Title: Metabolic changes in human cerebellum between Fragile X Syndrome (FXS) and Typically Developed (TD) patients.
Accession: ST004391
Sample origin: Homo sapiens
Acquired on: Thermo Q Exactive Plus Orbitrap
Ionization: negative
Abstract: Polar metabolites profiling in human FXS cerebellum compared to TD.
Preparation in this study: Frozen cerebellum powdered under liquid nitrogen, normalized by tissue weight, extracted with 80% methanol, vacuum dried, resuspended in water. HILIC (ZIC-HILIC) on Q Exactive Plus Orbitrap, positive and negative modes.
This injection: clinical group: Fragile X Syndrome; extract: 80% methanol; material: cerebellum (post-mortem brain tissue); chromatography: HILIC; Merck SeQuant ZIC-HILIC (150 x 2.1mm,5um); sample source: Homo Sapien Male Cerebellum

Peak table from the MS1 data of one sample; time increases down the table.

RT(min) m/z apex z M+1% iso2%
11.90 136.051 8.6e4 - - -
11.90 168.102 3.1e4 - - -
11.90 210.892 2.4e4 - - -
11.90 144.056 2.3e4 - - -
11.90 130.925 2.2e4 - - -
11.93 100.984 1.6e5 - - -
11.93 131.035 8.8e4 - - -
11.93 130.040 7.4e4 - - -
11.93 118.040 7.2e4 - - -
11.93 186.078 5.2e4 - - -
11.93 189.078 5.0e4 - - -
11.93 149.046 4.9e4 - - -
11.93 198.078 3.6e4 - - -
11.93 160.051 3.3e4 - - -
11.93 172.062 3.1e4 - - -
11.93 234.839 3.0e4 - - -
11.93 173.046 2.9e4 - - -
11.93 116.024 2.8e4 - - -
11.93 228.089 2.4e4 - - -
11.93 214.072 2.4e4 - - -
11.93 190.073 2.4e4 - - -
11.93 147.028 2.4e4 - - -
11.98 147.028 2.4e4 - - -
12.00 80.964 2.0e5 - - -
12.00 91.029 7.1e4 - - -
12.00 183.967 3.0e4 - - -
12.00 151.050 2.4e4 - - -
12.03 92.928 1.7e5 - - -
12.05 84.008 1.6e5 - - -
12.05 237.007 5.5e4 - - -
12.07 129.018 5.1e4 - - -
12.07 116.922 2.8e4 - - -
12.07 166.858 2.7e4 - - -
12.07 173.008 2.4e4 - - -
12.10 216.869 3.9e4 - - -
12.10 390.116 2.6e4 - - -
12.10 111.055 2.5e4 - - -
12.12 91.021 2.1e5 - - -
12.12 162.959 4.8e4 - - -
12.12 116.931 2.9e4 - - -
12.15 228.089 3.1e4 - - -
12.15 95.984 3.0e4 - - -
12.17 134.894 2.0e5 - - -
12.20 80.964 2.1e5 - - -
12.20 214.898 2.9e4 - - -
12.20 225.089 2.5e4 - - -
12.22 145.051 2.0e5 - - -
12.22 98.023 1.4e5 - - -
12.22 148.051 1.4e5 - - -
12.22 122.035 1.4e5 - - -
12.22 92.024 1.1e5 - - -
12.22 82.029 1.1e5 - - -
12.22 120.056 9.0e4 - - -
12.22 131.035 8.9e4 - - -
12.22 107.024 8.4e4 - - -
12.22 82.040 8.3e4 - - -
12.22 150.066 8.0e4 - - -
12.22 175.062 7.8e4 - - -
12.22 121.051 7.7e4 - - -
12.22 124.051 7.5e4 - - -
12.22 125.035 7.2e4 - - -
12.22 133.051 6.5e4 - - -
12.22 105.045 6.0e4 - - -
12.22 108.019 5.8e4 - - -
12.22 110.035 5.6e4 - - -
12.22 149.046 5.1e4 - - -
12.22 138.066 4.8e4 - - -
12.22 147.067 4.8e4 - - -
12.22 144.056 4.2e4 - - -
12.22 187.062 4.2e4 - - -
12.22 166.061 4.0e4 - - -
12.22 111.055 4.0e4 - - -
12.22 202.073 3.7e4 - - -
12.22 164.046 3.6e4 - - -
12.22 188.057 3.3e4 - - -
12.22 127.014 3.2e4 - - -
12.22 146.071 2.8e4 - - -
12.22 139.050 2.8e4 - - -
12.22 116.034 2.6e4 - - -
12.22 123.019 2.5e4 - - -
12.22 190.073 2.4e4 - - -
12.22 127.050 2.3e4 - - -
12.27 189.003 2.3e4 - - -
12.29 80.964 2.2e5 - - -
12.29 101.060 1.4e5 - - -
12.32 92.928 1.8e5 - - -
12.32 120.065 1.0e5 - - -
12.32 182.988 3.4e4 - - -
12.32 147.027 2.3e4 - - -
12.36 168.049 3.2e4 - - -
12.36 202.890 3.1e4 - - -
12.36 138.940 2.9e4 - - -
12.39 114.933 2.1e5 - - -
12.39 201.906 3.7e4 - - -
12.41 242.873 6.5e4 - - -
12.41 91.029 5.4e4 - - -
12.41 151.039 2.5e4 - - -
12.41 220.026 2.3e4 - - -
12.44 78.958 8.7e4 - - -
12.44 122.032 2.5e4 - - -
12.49 234.872 9.0e4 - - -
12.49 219.028 5.1e4 - - -
12.49 115.920 4.1e4 - - -
12.49 100.932 3.9e4 - - -
12.49 97.028 3.4e4 - - -
12.49 116.932 3.2e4 - - -
12.49 219.992 2.7e4 - - -
12.49 245.023 2.6e4 - - -
12.49 203.088 2.4e4 - - -
12.49 146.071 2.3e4 - - -
12.51 238.870 1.1e5 - - -
12.51 237.871 1.0e5 - - -
12.51 150.066 4.3e4 - - -
12.51 230.076 3.8e4 - - -
12.51 347.124 3.0e4 - - -
12.51 285.001 2.8e4 1 9 -
12.51 151.050 2.7e4 - - -
12.51 116.923 2.6e4 - - -
12.51 263.009 2.6e4 1 11 -
12.51 201.113 2.3e4 - - -
12.51 240.871 1.5e5 - - -
12.53 129.055 1.8e5 - - -
12.53 185.090 6.5e4 - - -
12.53 230.151 5.9e4 - - -
12.53 239.871 5.7e4 - - -
12.53 263.019 4.7e4 - - -
12.53 265.057 3.8e4 - - -
12.53 313.186 2.7e4 - - -
12.56 194.876 3.0e4 - - -
12.56 303.012 2.8e4 - - -
12.56 122.032 2.3e4 - - -
12.58 132.056 1.7e5 - - -
12.58 87.044 1.3e5 - - -
12.58 236.870 6.6e4 - - -
12.58 133.051 6.2e4 - - -
12.58 118.040 6.2e4 - - -
12.58 175.062 5.3e4 - - -
12.58 107.043 4.6e4 - - -
12.58 189.077 4.6e4 - - -
12.58 146.101 3.6e4 - - -
12.58 182.931 2.6e4 - - -
12.58 160.051 2.4e4 - - -
12.58 164.046 2.3e4 - - -
12.58 198.078 2.3e4 - - -
12.61 91.029 8.4e4 - - -
12.61 149.046 3.6e4 - - -
12.61 177.077 3.3e4 - - -
12.61 187.062 3.1e4 - - -
12.61 173.046 2.6e4 - - -
12.61 166.061 2.4e4 - - -
12.63 116.932 2.8e4 - - -
12.63 127.014 2.2e4 - - -
12.66 188.939 2.3e4 - - -
12.68 101.060 1.4e5 - - -
12.68 151.039 2.5e4 - - -
12.70 118.926 1.2e5 - - -
12.70 131.035 7.9e4 - - -
12.70 228.089 2.7e4 - - -
12.75 229.954 2.5e4 - - -
12.78 131.035 5.3e4 - - -
12.78 364.027 3.7e4 1 9 -
12.78 152.045 2.4e4 - - -
12.78 170.081 2.3e4 - - -
12.80 342.045 1.1e5 - - -
12.80 159.527 5.4e4 - - -
12.80 172.894 3.0e4 - - -
12.80 302.052 1.9e5 1 15 2
12.82 216.051 3.3e4 - - -
12.85 148.051 1.6e5 - - -
12.85 134.035 1.3e5 - - -
12.85 107.024 9.4e4 - - -
12.85 131.035 8.6e4 - - -
12.85 162.066 7.0e4 - - -
12.85 108.019 6.4e4 - - -
12.85 93.008 4.9e4 - - -
12.85 202.943 3.6e4 - - -
12.85 146.035 3.6e4 - - -
12.85 74.992 3.6e4 - - -
12.85 139.050 3.1e4 - - -
12.85 166.061 3.1e4 - - -
12.85 240.051 3.0e4 - - -
12.85 94.029 3.0e4 - - -
12.85 228.089 2.9e4 - - -
12.85 115.050 2.8e4 - - -
12.85 116.024 2.8e4 - - -
12.85 150.030 2.8e4 - - -
12.85 165.077 2.5e4 - - -
12.85 179.056 2.2e4 - - -
12.87 114.933 2.2e5 - - -
12.87 144.056 3.4e4 - - -
12.87 119.024 3.3e4 - - -
12.87 111.044 2.4e4 - - -
12.90 313.022 3.2e4 - - -
12.90 133.065 2.5e4 - - -
12.90 151.050 2.2e4 - - -
12.92 91.021 2.2e5 - - -
12.92 145.051 2.1e5 - - -
12.92 136.051 1.5e5 - - -
12.92 98.023 1.4e5 - - -
12.92 122.035 1.4e5 - - -
12.92 118.926 1.3e5 - - -
12.92 91.029 1.2e5 - - -
12.92 131.035 1.1e5 - - -
12.92 159.067 1.1e5 - - -
12.92 120.056 9.6e4 - - -
12.92 130.040 9.4e4 - - -
12.92 150.066 9.1e4 - - -
12.92 186.078 8.1e4 - - -
12.92 118.040 7.7e4 - - -
12.92 133.051 7.7e4 - - -
12.92 147.067 7.2e4 - - -
12.92 189.078 6.1e4 - - -
12.92 173.046 5.8e4 - - -
12.92 202.073 5.5e4 - - -
12.92 198.078 4.7e4 - - -
12.92 133.040 4.3e4 - - -
12.92 190.073 4.3e4 - - -
12.92 123.019 3.8e4 - - -
12.92 201.077 3.6e4 - - -
12.92 146.071 3.4e4 - - -
12.92 214.073 3.3e4 - - -
12.92 135.055 3.2e4 - - -
12.92 158.046 2.7e4 - - -
12.92 226.073 2.5e4 - - -
12.92 183.102 2.4e4 - - -
12.92 225.089 2.4e4 - - -
12.92 213.089 2.4e4 - - -
12.92 124.039 2.3e4 - - -
12.92 96.055 2.2e4 - - -
12.95 251.053 3.3e4 - - -
12.95 334.989 2.3e4 - - -
12.95 315.002 2.3e4 - - -
12.97 129.055 1.5e5 - - -
12.97 258.082 4.2e4 - - -
12.97 229.024 2.6e4 - - -
12.97 140.071 2.5e4 - - -
12.97 219.992 2.3e4 - - -
12.97 271.082 2.2e4 - - -
12.97 369.198 4.6e4 1 13 -
12.99 114.933 2.2e5 - - -
12.99 170.996 4.8e4 - - -
12.99 313.007 4.6e4 - - -
12.99 156.077 3.9e4 - - -
12.99 301.051 2.9e4 - - -
12.99 213.084 2.5e4 - - -
13.02 178.059 5.0e4 - - -
13.02 174.101 4.1e4 - - -
13.02 293.064 3.4e4 1 8 -
13.04 115.039 1.7e5 - - -
13.04 235.079 7.9e4 - - -
13.04 211.060 4.7e4 - - -
13.04 97.028 4.0e4 - - -
13.04 122.032 2.4e4 - - -
13.04 127.039 2.3e4 - - -
13.09 160.051 4.6e4 - - -
13.09 201.078 3.1e4 - - -
13.09 120.019 2.2e4 - - -
13.12 84.008 1.6e5 - - -
13.12 131.035 1.1e5 - - -
13.12 157.051 9.4e4 - - -
13.12 149.046 5.5e4 - - -
13.12 123.019 3.4e4 - - -
13.12 214.073 3.2e4 - - -
13.12 213.089 2.4e4 - - -
13.12 232.084 2.2e4 - - -
13.14 121.028 2.2e5 - - -
13.14 129.055 1.4e5 - - -
13.14 183.102 2.3e4 - - -
13.19 116.923 2.7e4 - - -
13.21 101.060 1.4e5 - - -
13.21 97.028 3.2e4 - - -
13.21 182.864 3.0e4 - - -
13.24 186.114 2.3e4 - - -
13.26 131.035 1.2e5 - - -
13.26 228.089 3.3e4 - - -
13.28 132.056 2.3e5 1 9 -
13.28 145.051 1.7e5 - - -
13.28 122.035 1.4e5 - - -
13.28 136.051 1.2e5 - - -
13.28 91.029 1.0e5 - - -
13.28 121.040 9.9e4 - - -
13.28 175.062 7.9e4 - - -
13.28 150.066 7.7e4 - - -
13.28 186.078 6.1e4 - - -
13.28 147.067 5.9e4 - - -
13.28 187.062 5.3e4 - - -
13.28 172.062 5.3e4 - - -
13.28 152.046 4.6e4 - - -
13.28 160.051 3.9e4 - - -
13.28 190.073 3.7e4 - - -
13.28 134.071 3.4e4 - - -
13.28 119.024 3.4e4 - - -
13.28 166.061 3.3e4 - - -
13.28 139.050 3.2e4 - - -
13.28 150.030 3.2e4 - - -
13.28 146.071 3.1e4 - - -
13.28 127.050 2.5e4 - - -
13.28 179.056 2.3e4 - - -
13.31 115.039 1.7e5 - - -
13.31 129.055 1.5e5 - - -
13.31 101.023 8.6e4 - - -
13.31 152.071 2.3e4 - - -
13.31 340.796 2.3e4 - - -
13.33 135.894 2.5e4 - - -
13.36 109.076 3.5e4 - - -
13.38 121.028 2.2e5 - - -
13.38 100.984 1.8e5 - - -
13.41 294.832 2.2e4 - - -
13.43 145.051 1.6e5 - - -
13.43 169.086 3.7e4 - - -
13.43 190.073 3.4e4 - - -
13.43 172.142 3.4e4 - - -
13.43 72.008 3.0e4 - - -
13.43 201.113 2.8e4 - - -
13.43 164.046 2.6e4 - - -
13.43 184.062 2.3e4 - - -
13.45 83.024 2.1e5 - - -
13.45 131.035 7.5e4 - - -
13.45 149.046 5.1e4 - - -
13.45 187.062 4.0e4 - - -
13.45 140.046 3.2e4 - - -
13.45 134.071 3.0e4 - - -
13.45 146.035 2.7e4 - - -
13.45 127.050 2.4e4 - - -
13.45 146.071 2.4e4 - - -
13.45 119.024 2.3e4 - - -
13.45 160.062 2.3e4 - - -
13.45 110.043 2.2e4 - - -
13.45 205.073 2.2e4 - - -
13.48 144.056 2.5e4 - - -
13.50 120.065 1.0e5 - - -
13.50 164.115 3.2e4 - - -
13.50 116.932 2.7e4 - - -
13.55 87.044 1.3e5 - - -
13.55 180.957 2.3e4 - - -
13.58 136.918 4.3e4 - - -
13.58 118.008 2.5e4 - - -
13.60 131.035 7.0e4 - - -
13.60 138.030 2.7e4 - - -
13.62 201.078 2.9e4 - - -
13.62 216.089 2.6e4 - - -
13.62 146.035 2.6e4 - - -
13.65 93.008 2.3e4 - - -
13.67 91.021 2.3e5 - - -
13.67 116.079 4.3e4 - - -
13.67 220.179 2.4e4 - - -
13.70 92.928 1.9e5 - - -
13.72 97.028 2.3e4 - - -
13.72 74.989 2.3e4 - - -
13.74 114.933 2.1e5 - - -
13.74 78.958 7.0e4 - - -
13.74 141.055 2.6e4 - - -
13.77 166.858 3.2e4 - - -
13.79 163.062 2.1e5 - - -
13.79 92.024 2.1e5 - - -
13.79 91.029 1.9e5 - - -
13.79 131.035 1.9e5 - - -
13.79 134.035 1.8e5 - - -
13.79 107.024 1.7e5 - - -
13.79 82.029 1.7e5 - - -
13.79 98.023 1.6e5 - - -
13.79 134.894 1.6e5 - - -
13.79 159.067 1.4e5 - - -
13.79 121.051 1.4e5 - - -
13.79 120.056 1.4e5 - - -
13.79 175.062 1.3e5 - - -
13.79 150.066 1.3e5 - - -
13.79 149.046 1.2e5 - - -
13.79 125.035 1.1e5 - - -
13.79 95.024 1.1e5 - - -
13.79 130.040 1.1e5 - - -
13.79 124.051 1.1e5 - - -
13.79 110.035 1.1e5 - - -
13.79 157.051 1.1e5 - - -
13.79 133.051 1.1e5 - - -
13.79 108.019 1.0e5 - - -
13.79 111.019 9.7e4 - - -
13.79 147.067 9.7e4 - - -
13.79 137.035 9.5e4 - - -
13.79 118.040 9.3e4 - - -
13.79 162.066 9.2e4 - - -
13.79 177.077 8.7e4 - - -
13.79 189.078 8.7e4 - - -
13.79 105.045 8.3e4 - - -
13.79 186.078 7.8e4 - - -
13.79 172.062 7.7e4 - - -
13.79 138.066 7.7e4 - - -
13.79 81.044 7.6e4 - - -
13.79 160.051 7.4e4 - - -
13.79 164.046 7.3e4 - - -
13.79 187.062 7.2e4 - - -
13.79 93.008 7.2e4 - - -
13.79 152.046 7.0e4 - - -
13.79 202.073 6.6e4 - - -
13.79 146.035 6.6e4 - - -
13.79 140.046 6.4e4 - - -
13.79 111.055 6.0e4 - - -
13.79 173.046 5.9e4 - - -
13.79 123.019 5.8e4 - - -
13.79 119.024 5.7e4 - - -
